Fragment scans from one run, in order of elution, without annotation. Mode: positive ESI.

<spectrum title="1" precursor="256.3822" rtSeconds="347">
<mzs>235.196 223.051 221.184 219.212 210.951 144.135 135.114 131.085</mzs>
<intensities>0.52 1.00 0.65 0.62 0.81 0.71 0.98 0.94</intensities>
</spectrum>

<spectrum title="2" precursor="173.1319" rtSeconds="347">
<mzs>157.071 150.008 148.979 133.072 131.998 131.943 129.996 114.053</mzs>
<intensities>0.76 0.78 0.62 0.84 0.47 0.33 0.82 1.00</intensities>
</spectrum>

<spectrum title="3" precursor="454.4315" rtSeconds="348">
<mzs>425.947 395.141 357.709 345.168 342.118 310.181 299.147 282.143 281.128 258.281 256.234 255.229 226.079 206.246 199.052 158.905 111.114 109.064</mzs>
<intensities>0.41 0.42 0.45 0.39 0.53 0.50 0.35 0.37 0.41 0.40 0.62 1.00 0.45 0.37 0.39 0.58 0.40 0.47</intensities>
</spectrum>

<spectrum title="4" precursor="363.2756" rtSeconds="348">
<mzs>361.263 361.233 361.146 353.181 322.736 317.169 311.096 305.023 286.947 278.087 268.068 241.902 231.996 223.201 221.024 205.995 114.045</mzs>
<intensities>0.82 0.79 0.68 0.91 0.11 0.82 0.45 0.57 0.75 0.77 1.00 0.52 0.79 0.20 0.68 0.84 0.86</intensities>
</spectrum>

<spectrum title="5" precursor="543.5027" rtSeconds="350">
<mzs>541.387 541.317 535.081 519.011 509.346 503.199 487.680 413.287 387.885 356.239 261.116 243.011 233.138 197.061 182.072 155.976 135.001 80.082</mzs>
<intensities>0.40 1.00 0.46 0.51 0.44 0.49 0.39 0.41 0.39 0.68 0.52 0.49 0.52 0.52 0.39 0.39 0.42 0.39</intensities>
</spectrum>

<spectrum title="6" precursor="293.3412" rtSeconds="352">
<mzs>291.149 274.219 273.221 273.106 260.953 257.148 255.227 219.174 195.205 160.155 160.132 150.154 146.100 142.121 116.103 102.092 98.096 97.032</mzs>
<intensities>0.33 0.35 0.32 0.41 0.40 0.39 0.35 0.40 0.43 0.51 1.00 0.34 0.35 0.37 0.62 0.38 0.39 0.36</intensities>
</spectrum>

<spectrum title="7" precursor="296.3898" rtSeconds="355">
<mzs>257.243 255.097 242.075 241.206 212.825 211.133 163.142 161.090 126.007 103.953</mzs>
<intensities>1.00 0.45 0.58 0.49 0.49 0.49 0.57 0.38 0.49 0.32</intensities>
</spectrum>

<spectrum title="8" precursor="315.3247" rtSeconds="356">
<mzs>313.263 313.214 313.197 313.087 295.220 295.172 287.136 277.077 275.968 257.972 256.045 233.077 223.169 221.022 149.125 139.096 134.999 116.036</mzs>
<intensities>0.64 0.83 0.70 0.62 0.60 0.98 0.81 0.74 0.85 0.58 0.85 0.96 0.60 0.87 0.87 0.81 0.70 1.00</intensities>
</spectrum>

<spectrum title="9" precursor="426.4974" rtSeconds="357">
<mzs>420.270 396.195 385.186 385.147 383.361 369.207 344.090 335.923 335.252 329.177 308.267 307.260 264.154 237.236 210.876 181.048 154.088 132.965</mzs>
<intensities>0.43 0.47 0.38 0.39 0.38 0.38 0.45 0.37 0.40 0.41 0.35 1.00 0.42 0.40 0.47 0.34 0.37 0.46</intensities>
</spectrum>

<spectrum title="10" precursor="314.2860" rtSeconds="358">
<mzs>298.312 296.295 294.359 281.055 279.233 273.093 258.147 226.139 202.022 197.086 173.907 159.163 158.938 120.924 106.901</mzs>
<intensities>0.71 0.89 0.52 0.61 0.84 0.66 1.00 0.63 0.66 0.21 0.68 0.86 0.96 0.79 0.45</intensities>
</spectrum>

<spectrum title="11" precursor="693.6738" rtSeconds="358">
<mzs>691.308 673.759 659.896 659.431 607.140 605.322 510.910 426.091 363.229 361.218 360.132 357.143 337.157 311.125 272.094 261.103 249.148 219.130</mzs>
<intensities>0.68 0.40 0.26 0.25 0.26 0.27 0.25 0.32 0.24 0.26 0.24 1.00 0.23 0.24 0.26 0.23 0.23 0.23</intensities>
</spectrum>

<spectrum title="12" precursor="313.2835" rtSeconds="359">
<mzs>294.240 276.070 271.287 270.920 268.290 267.050 259.210 239.143 224.837 222.955 217.190 213.031 199.038 171.012 149.056 91.064 91.049</mzs>
<intensities>0.53 0.19 0.80 1.00 0.49 0.61 0.59 0.61 0.46 0.70 0.92 0.59 0.68 0.85 0.90 0.27 0.25</intensities>
</spectrum>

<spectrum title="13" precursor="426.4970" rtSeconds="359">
<mzs>424.761 402.350 381.225 374.888 359.024 357.145 353.167 335.143 323.058 309.358 307.261 277.136 260.856 246.926 240.999 195.119 183.059 105.070</mzs>
<intensities>0.89 0.66 0.89 0.59 0.70 1.00 0.93 0.55 0.82 0.55 0.89 0.84 0.64 0.55 0.64 0.70 0.82 0.64</intensities>
</spectrum>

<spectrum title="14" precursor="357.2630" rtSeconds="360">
<mzs>355.392 355.268 355.150 338.338 338.283 315.203 314.183 313.183 311.020 308.082 296.288 284.042 269.244 217.833 185.097 184.073 158.958 131.040</mzs>
<intensities>0.16 0.19 1.00 0.10 0.12 0.10 0.29 0.11 0.12 0.10 0.18 0.10 0.10 0.11 0.12 0.10 0.11 0.10</intensities>
</spectrum>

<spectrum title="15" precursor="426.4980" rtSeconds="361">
<mzs>418.213 393.862 384.710 384.176 372.829 368.264 367.718 365.946 362.221 362.180 358.049 357.150 324.340 307.263 295.206 139.030 91.049 84.946</mzs>
<intensities>0.49 0.38 0.36 0.40 0.36 0.29 0.31 0.29 0.45 0.44 0.34 0.89 0.42 1.00 0.38 0.42 0.35 0.31</intensities>
</spectrum>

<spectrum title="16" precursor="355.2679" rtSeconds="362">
<mzs>353.307 353.275 338.345 332.195 331.305 331.195 316.178 315.179 314.185 313.292 313.182 310.669 296.293 296.055 269.244 250.154 190.019 184.935</mzs>
<intensities>0.16 0.19 0.14 0.11 0.11 0.19 0.12 0.19 0.18 0.17 1.00 0.11 0.11 0.12 0.26 0.10 0.12 0.11</intensities>
</spectrum>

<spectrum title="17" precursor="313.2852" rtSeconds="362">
<mzs>295.172 293.268 275.703 265.132 259.098 254.868 250.938 225.096 221.025 214.049 200.067 199.038 197.044 183.140 162.944 159.020 127.066 119.080</mzs>
<intensities>0.37 1.00 0.37 0.68 0.85 0.37 0.87 0.63 0.47 0.57 0.50 0.58 0.87 0.73 0.65 0.80 0.63 0.83</intensities>
</spectrum>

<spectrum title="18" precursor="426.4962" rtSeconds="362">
<mzs>424.347 402.801 370.198 358.148 357.148 355.313 311.157 307.259 277.176 275.869 261.071 255.205 253.216 230.143 225.156 221.081 99.044 95.080</mzs>
<intensities>0.32 0.31 0.29 0.30 0.48 0.31 0.47 1.00 0.28 0.45 0.43 0.34 0.40 0.34 0.32 0.41 0.32 0.31</intensities>
</spectrum>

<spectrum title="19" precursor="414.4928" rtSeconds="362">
<mzs>399.334 381.275 371.712 371.179 357.143 355.160 353.780 349.180 325.143 319.374 296.257 295.259 240.119 237.061 208.844 121.095 111.062 103.052</mzs>
<intensities>0.49 0.44 0.45 0.53 1.00 0.69 0.48 0.53 0.55 0.50 0.57 0.89 0.44 0.50 0.39 0.65 0.38 0.47</intensities>
</spectrum>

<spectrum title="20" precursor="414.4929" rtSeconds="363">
<mzs>412.236 377.129 374.183 372.176 371.176 369.177 368.714 357.144 348.913 306.903 306.077 297.158 296.264 295.261 269.141 228.187 209.174 177.163</mzs>
<intensities>0.56 0.67 0.63 0.55 0.53 0.58 0.59 1.00 0.61 0.59 0.59 0.69 0.56 0.83 0.50 0.64 0.73 0.75</intensities>
</spectrum>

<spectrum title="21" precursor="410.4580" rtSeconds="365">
<mzs>373.232 369.150 369.081 331.278 312.206 303.184 293.908 290.276 267.170 265.754 265.070 253.944 208.987 177.123 155.013 136.978 132.098 105.015</mzs>
<intensities>0.68 0.57 0.68 0.82 0.66 0.68 1.00 0.79 0.68 0.66 0.70 0.77 0.57 0.73 0.95 0.80 0.91 0.59</intensities>
</spectrum>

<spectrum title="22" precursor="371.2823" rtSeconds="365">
<mzs>369.295 360.107 335.212 328.200 325.135 312.889 310.111 293.128 282.120 281.238 280.078 279.236 243.011 241.147 235.098 229.189 226.004 92.060</mzs>
<intensities>0.56 1.00 0.75 0.40 0.65 0.65 0.42 0.56 0.37 0.62 0.83 0.58 0.48 0.65 0.60 0.56 0.96 0.90</intensities>
</spectrum>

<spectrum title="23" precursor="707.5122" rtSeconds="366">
<mzs>705.421 705.337 518.168 469.990 443.114 403.335 367.147 366.133 365.188 365.135 360.027 356.878 322.975 302.180 227.118 214.835 209.053 145.099</mzs>
<intensities>0.11 0.12 0.11 0.12 0.11 0.13 0.12 0.32 0.13 1.00 0.10 0.10 0.13 0.12 0.10 0.10 0.12 0.11</intensities>
</spectrum>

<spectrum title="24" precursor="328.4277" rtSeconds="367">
<mzs>326.187 323.215 319.683 312.305 311.311 310.313 304.085 289.199 289.148 287.800 286.277 285.275 285.129 281.305 275.997 251.108 133.086 130.996</mzs>
<intensities>0.19 0.25 0.12 0.22 0.40 1.00 0.24 0.20 0.16 0.12 0.26 0.49 0.27 0.26 0.27 0.31 0.30 0.19</intensities>
</spectrum>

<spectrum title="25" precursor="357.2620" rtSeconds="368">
<mzs>355.312 338.344 332.192 319.128 313.174 312.351 299.158 288.036 269.241 267.264 262.710 258.138 254.214 240.230 231.121 220.933 211.110 144.075</mzs>
<intensities>0.39 1.00 0.36 0.36 0.39 0.40 0.44 0.32 0.38 0.35 0.44 0.34 0.32 0.40 0.32 0.34 0.38 0.35</intensities>
</spectrum>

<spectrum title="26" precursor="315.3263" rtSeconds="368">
<mzs>313.235 313.174 271.133 255.227 238.992 238.940 233.046 232.081 223.106 221.033 211.185 205.093 195.188 185.013 123.056 105.065 91.049</mzs>
<intensities>0.78 0.54 0.57 0.69 0.69 0.80 0.44 0.31 0.19 0.33 0.65 0.59 0.74 0.98 0.65 1.00 0.54</intensities>
</spectrum>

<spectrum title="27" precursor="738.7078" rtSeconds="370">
<mzs>736.505 735.443 731.346 686.102 677.120 652.673 644.403 624.690 595.303 589.371 567.340 527.852 435.021 434.196 403.361 402.352 353.013 295.288</mzs>
<intensities>0.28 0.26 0.32 0.41 0.27 0.30 0.35 0.28 0.28 0.38 0.28 0.35 0.31 0.36 0.26 1.00 0.29 0.28</intensities>
</spectrum>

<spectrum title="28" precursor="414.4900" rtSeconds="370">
<mzs>399.325 371.153 360.148 358.153 349.110 332.979 330.959 329.210 324.996 310.328 296.264 295.256 282.244 281.245 279.054 151.151 132.988 107.084</mzs>
<intensities>0.57 0.76 0.43 0.42 0.38 0.45 0.45 0.57 0.58 0.47 0.58 1.00 0.55 0.46 0.45 0.42 0.44 0.53</intensities>
</spectrum>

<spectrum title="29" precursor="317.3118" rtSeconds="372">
<mzs>315.220 315.177 276.103 275.997 274.238 256.889 164.897 158.098 123.965 113.057</mzs>
<intensities>1.00 0.26 0.27 0.37 0.37 0.27 0.40 0.38 0.25 0.43</intensities>
</spectrum>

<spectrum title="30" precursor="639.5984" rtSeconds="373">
<mzs>637.903 637.382 635.809 624.023 602.910 596.274 552.869 546.543 528.812 476.183 453.333 418.652 361.796 352.116 346.212 331.198 166.080 136.001</mzs>
<intensities>0.41 1.00 0.39 0.65 0.58 0.46 0.39 0.50 0.58 0.41 0.52 0.60 0.43 0.40 0.55 0.39 0.47 0.50</intensities>
</spectrum>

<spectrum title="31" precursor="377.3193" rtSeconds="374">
<mzs>375.350 375.246 375.133 375.092 357.326 317.180 308.980 302.990 301.295 298.239 297.239 289.101 256.093 243.095 219.029 187.003 174.969 96.948</mzs>
<intensities>0.10 0.13 0.14 0.10 0.11 0.10 0.10 0.10 0.11 0.54 1.00 0.11 0.15 0.11 0.11 0.12 0.16 0.12</intensities>
</spectrum>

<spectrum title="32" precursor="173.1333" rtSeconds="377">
<mzs>171.058 148.979</mzs>
<intensities>1.00 0.63</intensities>
</spectrum>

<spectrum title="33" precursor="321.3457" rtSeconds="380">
<mzs>319.277 319.207 319.171 303.198 301.212 279.077 278.160 260.031 247.107 184.086 151.093</mzs>
<intensities>0.92 0.78 0.86 0.84 0.47 0.78 0.92 0.31 1.00 0.57 0.71</intensities>
</spectrum>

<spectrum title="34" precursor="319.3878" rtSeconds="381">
<mzs>317.308 317.209 317.148 314.828 279.992 278.715 260.085 258.982 253.102 253.045 252.893 252.753 250.232 204.971 203.067 201.135 201.081 124.113</mzs>
<intensities>0.12 1.00 0.53 0.28 0.09 0.14 0.37 0.26 0.12 0.14 0.20 0.22 0.20 0.34 0.41 0.38 0.05 0.45</intensities>
</spectrum>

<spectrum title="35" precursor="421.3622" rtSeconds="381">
<mzs>419.356 419.273 403.248 402.337 401.348 383.170 379.319 365.147 342.265 341.265 322.314 316.082 297.041 274.710 258.109 235.132 229.051 117.930</mzs>
<intensities>0.15 0.13 0.12 0.12 0.11 0.10 0.14 0.11 0.38 1.00 0.12 0.09 0.11 0.12 0.16 0.13 0.10 0.15</intensities>
</spectrum>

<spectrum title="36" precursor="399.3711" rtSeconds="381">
<mzs>397.213 383.384 379.281 339.121 320.286 319.281 318.830 300.191 283.265 269.295 199.026 176.015 172.062 151.095 147.115 134.089 109.980 97.097</mzs>
<intensities>0.13 0.16 0.14 0.16 0.41 1.00 0.19 0.13 0.23 0.18 0.16 0.14 0.13 0.28 0.15 0.17 0.15 0.16</intensities>
</spectrum>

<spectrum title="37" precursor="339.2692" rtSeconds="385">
<mzs>337.106 303.112 301.140 296.137 295.176 289.196 270.996 263.236 255.024 203.978 175.140 142.934 125.960 122.056</mzs>
<intensities>0.58 0.80 0.64 1.00 0.75 0.71 0.78 0.34 0.53 0.17 0.68 0.68 0.64 0.53</intensities>
</spectrum>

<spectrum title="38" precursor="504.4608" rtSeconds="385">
<mzs>459.707 457.181 426.202 423.212 422.142 410.682 401.285 341.129 334.171 331.177 285.264 284.267 283.256 231.123 229.150 214.119 161.985 116.970</mzs>
<intensities>0.65 0.88 0.74 0.68 0.74 0.97 0.62 0.75 0.72 0.78 0.62 0.86 0.62 1.00 0.75 0.62 0.74 0.78</intensities>
</spectrum>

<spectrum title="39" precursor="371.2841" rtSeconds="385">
<mzs>369.724 369.346 369.165 328.196 285.269 284.268 284.166 283.262 281.202 241.979 228.257 215.028 208.849 146.139 142.936 120.081 111.041 109.102</mzs>
<intensities>0.23 0.36 0.54 0.29 0.24 0.43 0.31 1.00 0.19 0.23 0.26 0.19 0.20 0.22 0.30 0.19 0.27 0.28</intensities>
</spectrum>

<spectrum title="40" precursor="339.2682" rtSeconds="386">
<mzs>337.230 337.102 313.210 305.075 301.137 301.109 263.236 245.069 223.963 198.071 142.936 124.980 118.865</mzs>
<intensities>0.54 0.26 0.72 0.87 0.78 0.74 0.50 0.89 0.20 0.59 1.00 0.54 0.63</intensities>
</spectrum>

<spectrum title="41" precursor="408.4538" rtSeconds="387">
<mzs>390.197 383.969 379.727 370.183 369.171 366.147 354.660 348.018 343.234 339.246 339.149 321.219 287.237 267.232 234.083 201.115 191.079 187.150</mzs>
<intensities>0.78 0.67 0.83 0.83 1.00 0.83 0.72 0.81 0.78 0.78 0.91 0.72 0.72 0.87 0.78 0.65 0.78 0.65</intensities>
</spectrum>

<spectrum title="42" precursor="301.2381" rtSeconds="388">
<mzs>299.264 297.690 275.816 261.174 248.978 247.238 246.051 235.056 229.036 227.194 214.011 210.016 169.097 163.147 159.905 132.985 129.088 110.905</mzs>
<intensities>0.76 0.76 1.00 0.65 0.82 0.89 0.87 0.73 0.78 0.71 0.75 0.91 0.80 0.80 0.82 0.84 0.85 0.64</intensities>
</spectrum>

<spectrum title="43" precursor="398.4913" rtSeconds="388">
<mzs>391.180 357.134 356.183 354.671 310.277 309.272 307.960 304.061 295.969 286.765 283.268 274.153 268.228 264.963 236.054 123.109 99.042 85.041</mzs>
<intensities>0.69 0.45 0.59 0.65 0.76 0.71 0.80 0.67 0.76 0.49 0.53 0.90 0.94 0.80 0.51 0.74 1.00 0.73</intensities>
</spectrum>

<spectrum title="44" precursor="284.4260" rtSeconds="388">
<mzs>282.144 268.254 255.968 253.168 249.210 241.224 223.094 222.906 199.164 193.997 181.155 173.157 167.151 163.139 133.100 111.077 103.034 97.111</mzs>
<intensities>0.89 0.94 0.74 0.60 0.68 0.58 0.63 0.65 0.74 0.71 0.58 0.68 0.87 0.61 1.00 0.68 0.68 0.77</intensities>
</spectrum>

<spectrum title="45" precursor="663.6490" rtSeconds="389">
<mzs>616.545 602.300 506.324 447.914 430.984 416.493 414.959 405.982 374.656 372.867 283.268 252.049 208.964 179.093 161.130 147.127 141.069 133.086</mzs>
<intensities>0.83 0.94 0.89 0.78 0.89 0.96 0.85 0.87 0.91 0.78 0.94 0.91 0.81 0.83 0.76 1.00 0.87 0.85</intensities>
</spectrum>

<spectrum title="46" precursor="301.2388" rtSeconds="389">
<mzs>285.187 282.052 280.229 263.230 263.088 263.043 261.100 249.050 245.069 240.243 240.169 236.042 234.014 231.088 203.078 165.161 147.110 125.093</mzs>
<intensities>0.53 0.66 0.75 0.61 0.62 0.64 0.55 0.69 0.61 0.59 0.72 0.64 0.84 0.64 0.95 0.77 0.61 1.00</intensities>
</spectrum>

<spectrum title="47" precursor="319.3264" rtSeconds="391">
<mzs>317.211 317.173 317.092 289.156 272.209 262.192 253.150 245.063 241.206 188.128 186.038 171.137 151.090 113.858 112.987 102.087</mzs>
<intensities>0.95 0.75 0.55 0.91 0.58 0.35 1.00 0.78 0.76 0.27 0.98 0.65 0.18 0.38 0.87 0.96</intensities>
</spectrum>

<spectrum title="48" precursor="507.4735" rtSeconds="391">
<mzs>505.445 505.260 495.888 478.284 463.358 440.196 429.303 416.242 376.149 371.188 365.223 364.793 333.197 323.230 309.250 163.104 155.093 102.085</mzs>
<intensities>0.88 0.88 0.98 0.98 0.81 0.79 1.00 0.98 0.97 0.91 0.88 0.79 0.79 0.88 0.75 0.79 0.88 1.00</intensities>
</spectrum>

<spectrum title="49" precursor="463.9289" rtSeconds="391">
<mzs>461.269 459.806 442.189 420.185 397.099 383.155 378.104 371.159 370.141 367.749 268.904 240.965 237.911 175.032 155.090 145.018 136.018 102.065</mzs>
<intensities>0.70 0.82 0.72 0.79 0.68 0.67 0.81 0.75 0.97 0.93 0.79 0.70 0.98 0.77 1.00 0.67 0.74 0.90</intensities>
</spectrum>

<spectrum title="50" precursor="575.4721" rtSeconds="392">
<mzs>573.407 573.295 572.278 568.346 555.333 539.482 524.424 495.387 486.315 455.330 383.283 323.183 284.109 265.167 176.036 175.029 142.938 142.073</mzs>
<intensities>0.65 0.58 0.65 0.66 0.56 0.68 0.53 0.55 0.55 0.58 0.55 0.56 0.53 0.54 0.65 0.53 1.00 0.88</intensities>
</spectrum>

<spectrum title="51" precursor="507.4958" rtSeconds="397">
<mzs>504.347 466.902 449.771 426.115 346.790 345.864 333.190 311.803 308.072 287.136 253.184 227.122 213.040 190.126 158.058 154.991 144.073 111.039</mzs>
<intensities>0.80 0.93 0.86 0.70 0.89 1.00 0.80 0.86 0.79 0.71 0.79 0.84 0.82 0.80 0.86 0.75 0.82 0.71</intensities>
</spectrum>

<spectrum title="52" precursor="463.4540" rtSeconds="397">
<mzs>461.744 461.304 460.253 454.797 418.245 409.204 406.792 399.203 393.257 379.161 374.237 365.162 203.107 199.097 171.105 155.100 127.043 91.051</mzs>
<intensities>0.73 0.67 0.57 0.60 0.78 0.60 0.67 1.00 0.73 0.75 0.70 0.73 0.62 0.88 0.92 0.88 0.78 0.78</intensities>
</spectrum>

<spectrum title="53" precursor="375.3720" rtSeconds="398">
<mzs>373.348 373.260 373.206 373.098 356.307 340.053 333.230 319.225 315.197 314.034 295.005 291.984 277.898 272.912 253.219 243.132 201.866 175.116</mzs>
<intensities>0.81 0.59 0.66 0.85 0.66 0.87 1.00 0.55 0.62 0.42 0.96 0.59 0.70 0.60 0.55 0.74 0.62 0.79</intensities>
</spectrum>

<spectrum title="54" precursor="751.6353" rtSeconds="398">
<mzs>749.491 714.270 672.876 671.488 661.359 632.452 631.435 445.240 442.875 405.260 401.025 385.190 353.024 319.221 233.113 210.117 190.118 188.975</mzs>
<intensities>0.37 0.64 0.48 0.38 0.42 0.40 1.00 0.40 0.48 0.44 0.48 0.39 0.36 0.46 0.41 0.39 0.48 0.35</intensities>
</spectrum>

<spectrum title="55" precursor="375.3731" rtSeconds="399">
<mzs>373.339 372.365 368.210 337.161 334.113 333.234 323.180 322.197 315.234 304.138 286.055 285.234 272.735 263.107 243.011 233.913 223.014 169.193</mzs>
<intensities>0.94 0.87 0.92 0.79 1.00 0.52 0.54 0.79 0.87 0.85 0.56 0.85 0.73 0.87 0.94 0.85 0.73 0.92</intensities>
</spectrum>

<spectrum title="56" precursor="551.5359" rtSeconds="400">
<mzs>549.361 549.330 544.531 541.920 509.495 465.251 461.762 438.411 413.195 411.187 225.069 215.088 183.911 183.105 177.107 171.064 144.068 100.134</mzs>
<intensities>0.56 0.68 0.59 0.82 0.76 0.54 0.55 0.55 1.00 0.61 0.54 0.54 0.67 0.51 0.53 0.52 0.59 0.52</intensities>
</spectrum>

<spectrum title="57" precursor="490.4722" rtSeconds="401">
<mzs>488.844 487.830 487.288 479.333 469.266 453.360 451.252 406.242 398.082 347.194 309.180 282.080 251.127 242.199 238.169 221.140 208.105 177.106</mzs>
<intensities>0.41 1.00 0.40 0.48 0.49 0.37 0.44 0.40 0.43 0.38 0.37 0.43 0.45 0.47 0.43 0.39 0.43 0.45</intensities>
</spectrum>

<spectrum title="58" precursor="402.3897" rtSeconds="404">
<mzs>400.375 399.748 391.783 391.268 353.294 351.983 325.072 324.057 318.195 307.168 293.176 284.268 283.274 283.148 274.176 185.041 171.147 161.060</mzs>
<intensities>0.59 0.52 0.53 1.00 0.45 0.54 0.52 0.51 0.45 0.58 0.54 0.45 0.49 0.49 0.46 0.55 0.52 0.49</intensities>
</spectrum>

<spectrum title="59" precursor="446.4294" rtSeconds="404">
<mzs>444.393 444.327 444.225 443.819 443.386 443.340 443.312 435.803 402.254 389.012 386.195 327.228 324.806 308.292 272.249 259.951 235.206 234.949</mzs>
<intensities>0.62 0.94 0.43 0.51 0.60 1.00 0.49 0.43 0.49 0.60 0.50 0.50 0.66 0.45 0.44 0.43 0.51 0.48</intensities>
</spectrum>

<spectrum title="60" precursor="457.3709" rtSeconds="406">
<mzs>437.324 421.344 366.288 357.190 353.313 344.208 296.905 287.190 281.212 209.967 193.156 188.937 188.082 175.108 156.180 142.934 117.087 110.982</mzs>
<intensities>0.68 0.73 0.80 0.75 0.68 0.75 1.00 0.82 0.79 0.66 0.91 0.73 0.75 0.82 0.93 0.71 0.75 0.96</intensities>
</spectrum>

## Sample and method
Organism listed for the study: Homo sapiens
Instrument: maXis
Study: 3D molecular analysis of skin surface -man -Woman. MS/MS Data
